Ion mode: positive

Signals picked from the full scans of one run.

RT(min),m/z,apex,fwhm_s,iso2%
15.26,113.967,2.7e1,7,-
15.26,581.591,2.2e1,4,-
15.26,649.640,1.7e1,7,-
15.26,565.547,2.5e1,5,-
15.26,658.626,2.5e1,11,-
15.26,660.645,2.1e1,10,-
15.26,617.592,2.0e1,5,-
15.26,577.558,1.8e1,4,-
15.26,521.490,1.7e1,4,-
15.26,542.196,1.1e1,9,-
15.26,112.868,1.0e1,3,-
15.26,485.497,9.1e0,5,-
15.27,142.993,4.2e1,7,-
15.27,651.670,1.8e1,4,-
15.27,649.650,1.6e1,4,-
15.27,533.494,1.4e1,7,-
15.27,102.131,1.3e1,5,-
15.27,629.583,9.5e0,5,-
15.28,634.628,3.4e1,5,-
15.28,510.499,3.3e1,4,-
15.28,146.982,2.7e1,12,-
15.28,156.991,2.0e1,4,-
15.28,518.466,2.0e1,12,-
15.28,525.521,2.0e1,5,-
15.28,102.506,1.1e1,3,-
15.29,538.531,4.8e1,22,-
15.29,138.985,2.8e1,4,-
15.29,540.550,2.5e1,3,-
15.29,660.635,2.4e1,8,-
15.29,244.885,2.1e1,5,-
15.29,528.554,1.8e1,11,-
15.29,493.461,9.1e0,4,-
15.30,508.486,4.9e1,6,-
15.30,674.659,2.8e1,8,-
15.30,514.529,1.6e1,13,-
15.31,648.644,3.5e1,6,-
15.31,581.581,2.1e1,4,-
15.31,103.961,1.8e1,9,-
15.31,511.508,1.6e1,3,-
15.31,584.519,1.4e1,4,-
15.31,124.969,1.3e1,11,-
15.31,112.960,1.1e1,8,-
15.31,172.992,9.1e0,5,-
15.31,554.560,3.7e1,19,-
15.31,498.498,2.5e1,8,-
15.31,605.581,2.3e1,13,-
15.31,677.691,1.9e1,8,-
15.31,458.469,1.3e1,3,-
15.32,223.991,3.8e1,19,-
15.32,574.533,3.5e1,7,-
15.32,622.629,3.5e1,12,-
15.32,100.959,2.7e1,19,-
15.32,688.670,2.0e1,8,-
15.32,480.453,1.9e1,6,-
15.32,241.889,1.8e1,5,-
15.32,543.197,1.7e1,4,-
15.32,631.605,1.4e1,3,-
15.32,111.279,1.1e1,5,-
15.33,541.212,3.8e1,5,-
15.33,563.534,2.5e1,8,-
15.33,630.592,2.5e1,5,-
15.33,600.557,2.4e1,5,-
15.33,572.526,2.0e1,8,-
15.33,715.202,1.8e1,4,-
15.33,656.614,1.8e1,9,-
15.33,509.482,1.2e1,4,-
15.33,449.266,1.0e1,5,-
15.33,713.656,9.1e0,3,-
15.34,580.573,4.1e1,5,-
15.34,576.549,3.9e1,3,-
15.34,678.680,2.4e1,6,-
15.34,652.670,2.1e1,4,-
15.34,156.994,2.0e1,10,-
15.34,456.465,1.4e1,7,-
15.34,273.164,1.3e1,5,-
15.35,548.516,4.8e1,7,-
15.35,142.990,4.2e1,25,-
15.35,646.636,3.3e1,7,-
15.35,632.609,3.3e1,7,-
15.35,284.914,3.2e1,9,-
15.35,648.634,3.1e1,10,-
15.35,537.523,2.6e1,9,-
15.35,593.592,2.5e1,3,-
15.35,565.542,2.3e1,3,-
15.35,113.970,1.8e1,6,-
15.35,185.991,1.5e1,4,-
15.35,102.127,1.3e1,5,-
15.36,492.449,1.6e1,2,-
15.36,719.725,9.3e0,8,-
15.36,484.481,2.4e1,4,-
15.36,640.650,2.2e1,5,-
15.36,603.567,2.1e1,4,-
15.36,569.575,2.0e1,10,-
15.36,539.536,2.0e1,5,-
15.36,559.385,1.8e1,7,-
15.36,639.668,1.6e1,5,-
15.36,504.449,1.4e1,6,-
15.36,603.406,1.2e1,4,-
15.37,584.620,2.1e1,7,-
15.37,647.627,1.9e1,10,-
15.37,670.631,1.8e1,4,-
15.37,611.635,1.7e1,3,-
15.37,685.647,1.1e1,6,-
15.37,111.824,9.2e0,4,-
15.38,145.957,4.4e1,7,-
15.38,592.570,4.3e1,4,-
15.38,534.501,3.6e1,13,-
15.38,553.547,2.7e1,17,-
15.38,512.515,2.6e1,5,-
15.38,702.687,2.5e1,4,-
15.38,686.664,2.3e1,12,-
15.38,927.230,2.0e1,2,-
15.38,554.436,1.8e1,4,-
15.38,570.505,1.6e1,3,-
15.39,622.624,4.2e1,4,-
15.39,453.787,3.8e1,7,-
15.39,616.582,3.4e1,12,-
15.39,520.482,3.0e1,26,-
15.39,100.956,2.6e1,3,-
15.39,625.643,2.2e1,4,-
15.39,338.345,1.5e1,7,-
15.39,306.901,1.1e1,3,-
15.40,604.586,4.6e1,19,-
15.40,595.602,2.5e1,6,-
15.40,541.549,2.0e1,3,-
15.40,645.617,1.7e1,9,-
15.40,113.518,1.6e1,21,-
15.40,663.668,1.6e1,4,-
15.40,530.473,1.3e1,6,-
15.41,634.620,4.0e1,10,-
15.41,658.622,2.8e1,8,-
15.41,185.987,1.1e1,6,-
15.41,559.503,9.4e0,3,-
15.42,624.641,3.0e1,16,-
15.42,529.249,2.4e1,8,-
15.42,570.592,2.0e1,6,-
15.42,480.460,1.9e1,5,-
15.42,601.541,1.6e1,6,-
15.42,125.973,1.5e1,6,-
15.42,513.533,1.4e1,4,-
15.42,301.149,1.4e1,10,-
15.42,182.194,1.3e1,6,-
15.42,560.522,3.4e1,9,-
15.42,574.536,3.2e1,5,-
15.42,644.616,2.7e1,28,-
15.42,678.696,2.4e1,7,-
15.43,594.595,5.0e1,6,-
15.43,508.482,3.7e1,8,-
15.43,596.610,3.4e1,6,-
15.43,551.539,2.7e1,4,-
15.43,605.597,1.8e1,6,-
15.43,215.125,1.8e1,11,-
15.43,679.686,1.4e1,4,-
15.43,314.274,1.2e1,6,-
15.44,606.599,4.4e1,5,-
15.44,568.577,4.1e1,17,-
15.44,496.481,3.4e1,6,-
15.44,673.643,2.3e1,10,-
15.44,649.648,2.1e1,2,-
15.44,146.985,2.0e1,7,-
15.44,112.090,1.4e1,8,-
15.44,657.612,1.2e1,7,-
15.45,636.640,4.6e1,5,-
15.45,630.590,3.3e1,4,-
15.45,674.653,3.2e1,4,-
15.45,582.603,3.1e1,4,-
15.45,525.523,2.4e1,9,-
15.45,661.632,2.3e1,3,-
15.45,672.639,2.0e1,2,-
15.45,167.985,1.9e1,5,-
15.45,561.525,1.8e1,8,-
15.46,608.612,4.8e1,9,-
15.46,526.539,4.1e1,7,-
15.46,523.505,2.2e1,20,-
15.46,498.507,2.0e1,4,-
15.46,639.165,1.3e1,5,-
15.47,165.994,3.9e1,11,-
15.47,494.806,2.4e1,3,-
15.47,103.956,2.4e1,5,-
15.47,651.656,1.8e1,8,-
15.47,182.186,1.1e1,2,-
15.47,967.575,1.0e1,3,-
15.48,145.958,4.3e1,23,-
15.48,555.559,2.7e1,9,-
15.48,575.530,2.5e1,3,-
15.48,549.517,2.2e1,14,-
15.48,544.486,2.0e1,5,-
15.48,642.586,2.0e1,7,-
15.48,102.131,1.7e1,7,-
15.48,626.664,1.5e1,4,-
15.48,509.487,1.4e1,4,-
15.48,499.500,1.3e1,3,-
15.48,533.492,1.2e1,6,-
15.48,186.984,4.9e1,4,-
15.48,646.623,4.4e1,3,-
15.48,596.599,3.5e1,6,-
15.48,256.916,1.8e1,9,-
15.48,113.964,1.7e1,10,-
15.48,495.480,1.6e1,11,-
15.48,514.524,1.6e1,4,-
